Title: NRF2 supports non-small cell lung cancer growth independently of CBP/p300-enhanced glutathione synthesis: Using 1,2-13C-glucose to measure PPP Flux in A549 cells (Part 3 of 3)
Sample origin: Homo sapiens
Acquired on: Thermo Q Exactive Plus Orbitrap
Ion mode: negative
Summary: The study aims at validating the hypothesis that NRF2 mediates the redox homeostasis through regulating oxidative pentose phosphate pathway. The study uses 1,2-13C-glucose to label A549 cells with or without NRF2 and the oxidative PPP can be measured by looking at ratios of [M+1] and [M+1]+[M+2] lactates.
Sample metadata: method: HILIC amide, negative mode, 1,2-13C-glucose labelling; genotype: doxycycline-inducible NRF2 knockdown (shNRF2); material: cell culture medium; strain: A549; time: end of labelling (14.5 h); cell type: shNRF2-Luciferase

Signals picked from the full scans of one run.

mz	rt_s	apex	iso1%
280.938	131	1.4e5	-
159.029	131	1.2e5	-
86.023	131	1.2e5	-
202.828	131	1.2e5	-
195.810	131	1.1e5	-
262.784	131	1.0e5	-
237.916	131	9.9e4	-
220.799	131	8.2e4	-
314.083	131	7.2e4	-
171.831	131	7.6e5	-
275.036	131	4.0e5	-
192.958	131	2.7e5	-
222.968	131	2.6e5	-
254.939	131	2.2e5	-
277.033	131	1.9e5	-
342.078	131	1.8e5	-
134.842	131	1.5e5	-
242.176	131	1.4e5	-
129.990	131	1.2e5	-
166.834	131	1.2e5	-
253.942	131	1.0e5	-
127.947	131	9.9e4	-
147.029	131	9.2e4	-
286.772	131	8.6e4	-
249.002	131	8.1e4	-
279.960	131	7.5e4	-
226.816	131	6.9e4	-
264.781	131	6.9e4	-
310.036	131	7.9e5	16
276.978	131	4.6e5	24
159.905	131	3.7e5	-
398.105	131	3.6e5	27
271.041	131	3.4e5	-
162.842	131	2.9e5	-
156.042	131	2.7e5	-
241.030	131	2.1e5	-
243.027	131	2.0e5	-
176.961	131	2.0e5	-
119.975	131	1.9e5	-
327.067	131	1.9e5	-
96.968	131	1.8e5	-
243.046	131	1.7e5	-
170.023	131	1.7e5	-
293.176	131	1.7e5	-
469.141	131	1.4e5	-
137.986	131	1.4e5	-
186.924	131	1.3e5	-
275.981	131	1.3e5	-
316.890	131	1.3e5	-
346.118	131	1.2e5	-
161.841	131	1.0e5	-
268.801	131	1.0e5	-
327.181	131	9.0e4	-
328.062	131	8.9e4	-
284.775	131	8.6e4	-
255.087	131	8.5e4	-
309.171	131	8.3e4	-
118.040	131	7.9e4	-
158.039	131	7.8e4	-
242.103	131	7.7e4	-
245.025	131	7.4e4	-
180.057	131	7.0e4	-
173.003	131	8.9e5	-
134.046	131	7.3e5	-
190.036	131	6.8e5	-
119.946	131	6.2e5	-
175.000	131	5.0e5	-
134.896	131	3.9e5	-
178.050	131	3.8e5	-
121.943	131	2.7e5	-
192.911	131	2.6e5	-
181.061	131	2.4e5	-
122.975	131	2.4e5	-
140.985	131	1.9e5	-
245.034	131	1.5e5	-
230.035	131	1.4e5	-
259.050	131	1.3e5	-
144.040	131	1.3e5	-
277.096	131	1.2e5	-
273.038	131	1.2e5	-
134.899	131	1.1e5	-
323.961	131	1.1e5	-
214.027	131	1.0e5	-
302.064	131	9.7e4	-
186.076	131	9.2e4	-
199.000	131	8.8e4	-
369.097	131	8.6e4	-
179.046	131	7.8e4	-
406.987	131	7.1e4	-
98.024	132	1.1e6	-
258.046	132	2.0e5	-
187.047	132	1.7e5	-
187.061	132	1.3e5	-
357.240	132	1.0e5	-
227.165	132	9.9e4	-
219.054	132	9.3e4	-
243.087	132	8.3e4	-
247.041	132	7.8e4	-
241.050	132	7.6e4	-
208.072	132	7.5e4	-
95.980	132	7.2e4	-
248.956	132	2.7e5	-
196.903	132	2.1e5	-
136.990	132	1.7e5	-
304.016	132	1.2e5	-
233.103	132	1.2e5	-
192.033	132	8.8e4	-
277.007	132	7.6e4	-
119.016	132	8.9e5	-
249.100	132	4.8e5	-
116.933	132	2.4e5	-
213.879	132	1.9e5	-
191.049	132	1.3e5	-
248.994	132	1.2e5	-
255.822	132	1.2e5	-
257.819	132	1.2e5	-
257.239	132	8.4e4	-
362.980	132	7.7e4	-
82.029	133	1.7e5	-
129.018	133	1.6e5	-
236.953	133	6.8e5	-
117.928	133	5.3e5	9
173.045	133	1.0e5	-
225.926	133	9.0e4	-
169.877	133	2.6e5	-
137.009	133	8.9e4	-
161.913	134	1.9e5	-
159.914	134	6.9e4	-
140.985	134	3.1e5	-
351.221	134	8.7e4	-
116.933	135	2.7e5	-
125.899	135	9.0e4	-
194.855	135	7.3e4	-
243.160	135	1.4e5	-
339.904	135	2.5e5	-
146.907	135	1.7e5	-
248.846	136	4.6e5	-
390.848	136	1.1e5	-
125.899	136	8.5e4	-
169.877	136	2.7e5	-
294.982	136	1.0e5	-
98.024	136	1.3e6	-
262.989	136	7.3e4	-
248.948	137	9.2e4	-
106.040	137	2.3e5	-
346.260	137	9.5e4	-
100.030	137	1.3e5	-
125.899	137	1.3e5	-
251.059	137	8.4e4	-
337.906	138	5.5e5	-
248.994	138	1.5e5	-
127.000	139	8.9e5	-
249.100	139	4.6e5	-
381.882	139	2.3e5	-
240.036	139	9.9e4	-
120.056	139	7.5e4	-
82.040	139	1.2e5	-
116.971	139	1.1e5	-
267.233	139	8.0e4	-
417.213	139	7.7e4	-
112.984	139	5.2e5	-
392.847	140	8.6e4	-
99.027	140	1.2e5	-
142.040	140	7.6e4	-
105.045	140	7.0e4	-
135.030	140	7.7e4	-
383.881	141	2.1e5	-
122.071	141	7.4e4	-
98.024	142	1.1e6	-
91.029	142	5.3e5	8
119.016	142	1.0e6	-
379.252	142	7.4e4	-
112.050	143	4.3e5	-
248.849	143	3.1e5	-
119.016	143	1.1e6	-
216.981	143	2.5e5	-
136.025	143	7.4e4	-
140.985	143	2.8e5	-
248.994	144	1.0e5	-
253.075	144	9.7e4	-
222.090	144	1.0e5	-
100.030	145	9.4e4	-
249.109	145	1.1e5	-
248.846	145	3.8e5	-
127.000	145	8.2e5	7
116.933	145	2.6e5	-
125.899	145	1.2e5	-
143.063	145	8.6e4	-
122.035	145	7.6e4	-
98.024	146	9.7e5	-
119.016	146	9.8e5	-
61.971	146	1.4e5	-
148.969	147	8.8e4	-
127.000	148	8.9e5	-
60.031	148	1.3e5	-
125.899	148	1.1e5	-
123.055	148	3.0e5	10
146.907	148	1.8e5	-
248.948	148	6.9e4	-
60.001	149	1.5e5	-
